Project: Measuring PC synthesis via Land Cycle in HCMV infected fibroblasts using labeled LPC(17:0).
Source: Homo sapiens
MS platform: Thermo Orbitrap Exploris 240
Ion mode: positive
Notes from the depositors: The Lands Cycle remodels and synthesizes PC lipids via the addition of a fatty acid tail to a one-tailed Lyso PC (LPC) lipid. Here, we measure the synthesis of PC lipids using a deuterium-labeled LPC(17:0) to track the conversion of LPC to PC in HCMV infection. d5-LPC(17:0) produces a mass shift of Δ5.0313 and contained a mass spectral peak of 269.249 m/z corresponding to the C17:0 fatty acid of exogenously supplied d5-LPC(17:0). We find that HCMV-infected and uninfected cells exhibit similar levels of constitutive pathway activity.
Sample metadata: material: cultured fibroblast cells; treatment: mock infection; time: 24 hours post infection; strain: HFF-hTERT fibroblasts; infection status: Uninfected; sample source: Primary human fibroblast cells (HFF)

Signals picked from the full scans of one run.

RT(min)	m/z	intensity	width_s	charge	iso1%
0.75	288.9219	9.8e4	78	-	-
1.32	209.1171	9.6e4	87	-	-
1.41	542.5937	5.6e4	5	-	-
1.43	1068.2150	8.1e4	7	-	-
1.43	660.5078	5.7e4	4	-	-
1.43	774.4272	5.2e4	4	-	-
1.44	769.5723	2.6e5	12	-	-
1.44	1289.2042	1.4e5	11	-	-
1.44	1278.3323	1.2e5	12	-	-
1.44	758.6258	1.2e5	10	-	-
1.44	254.8236	1.1e5	23	-	-
1.44	754.7061	1.0e5	9	-	-
1.44	750.7120	8.7e4	14	-	-
1.44	658.5106	8.1e4	7	-	-
1.44	745.7569	7.5e4	10	-	-
1.44	768.6109	7.3e4	9	-	-
1.44	664.5153	7.0e4	5	-	-
1.44	1072.2085	4.8e4	5	-	-
1.45	777.4860	6.0e5	17	1	10
1.45	775.4889	5.1e5	13	-	-
1.45	786.4355	4.4e5	21	-	-
1.45	772.5306	4.2e5	15	-	-
1.45	774.5276	3.9e5	11	-	-
1.45	432.6936	3.4e5	22	-	-
1.45	1298.1533	3.3e5	12	-	-
1.45	608.5663	3.1e5	22	-	-
1.45	430.6965	3.0e5	22	-	-
1.45	1018.2698	3.0e5	16	-	-
1.45	781.4800	3.0e5	16	-	-
1.45	1304.0704	2.8e5	16	-	-
1.45	490.6522	2.7e5	18	-	-
1.45	762.6198	2.6e5	11	-	-
1.45	488.6551	2.5e5	18	-	-
1.45	1293.1979	2.1e5	14	-	-
1.45	610.5633	1.7e5	21	-	-
1.45	763.5811	1.7e5	12	-	-
1.45	552.6049	1.5e5	16	-	-
1.45	752.7092	1.4e5	11	-	-
1.45	486.6581	1.4e5	16	-	-
1.45	256.8206	1.4e5	21	-	-
1.45	1282.3250	1.2e5	10	-	-
1.45	1316.0520	1.2e5	11	-	-
1.45	955.8364	1.2e5	12	1	88
1.45	1078.2257	1.1e5	15	-	-
1.45	1271.3793	1.1e5	7	-	-
1.45	370.7409	1.1e5	16	-	-
1.45	950.8806	1.0e5	6	-	-
1.45	894.3638	1.0e5	16	-	-
1.45	1273.3760	9.3e4	17	-	-
1.45	663.5164	8.8e4	4	-	-
1.45	766.5393	8.8e4	10	-	-
1.45	660.5336	8.4e4	16	-	-
1.45	1282.2518	8.2e4	15	-	-
1.45	778.5218	8.0e4	12	-	-
1.45	747.7541	7.1e4	11	-	-
1.45	1284.3224	6.1e4	8	-	-
1.45	740.8011	6.0e4	4	-	-
1.45	773.5664	6.0e4	12	-	-
1.45	893.4026	5.9e4	11	-	-
1.47	956.3170	4.6e5	16	1	19
1.47	606.5693	4.0e5	22	-	-
1.47	898.3581	3.6e5	16	-	-
1.47	1016.2726	3.3e5	12	-	-
1.47	666.5247	3.2e5	16	-	-
1.47	1291.2009	2.5e5	7	-	-
1.47	1290.2396	2.4e5	11	-	-
1.47	760.6228	2.2e5	10	-	-
1.47	1288.2427	2.0e5	12	-	-
1.47	768.5364	1.9e5	14	-	-
1.47	723.4846	1.8e5	7	-	-
1.47	766.6139	1.8e5	9	-	-
1.47	759.6615	1.5e5	10	-	-
1.47	1276.3343	1.4e5	10	-	-
1.47	951.3615	1.4e5	13	-	-
1.47	1304.1436	1.4e5	11	-	-
1.47	813.4179	1.4e5	10	1	75
1.47	776.4503	1.3e5	17	-	-
1.47	1287.2815	1.3e5	12	-	-
1.47	810.4221	1.3e5	11	-	-
1.47	1279.2935	1.2e5	13	-	-
1.47	953.8394	1.2e5	4	-	-
1.47	1072.2344	1.2e5	16	-	-
1.47	751.4650	1.1e5	8	1	76
1.47	1066.7995	1.0e5	7	-	-
1.47	755.4594	1.0e5	7	-	-
1.47	1483.9366	9.8e4	22	-	-
1.47	987.2935	8.6e4	12	-	-
1.47	1222.1238	7.2e4	5	-	-
1.47	1301.1850	6.7e4	6	-	-
1.47	949.3647	6.0e4	11	-	-
1.47	785.4738	5.1e4	6	-	-
1.47	780.4283	4.9e4	4	-	-
1.48	767.5752	4.0e5	13	-	-
1.48	838.4026	2.9e5	15	1	27
1.48	1301.1119	2.2e5	13	-	-
1.48	372.7379	1.9e5	20	-	-
1.48	726.4801	1.7e5	13	-	-
1.48	771.5695	1.7e5	12	-	-
1.48	755.6676	1.7e5	11	-	-
1.48	1299.1151	1.5e5	13	-	-
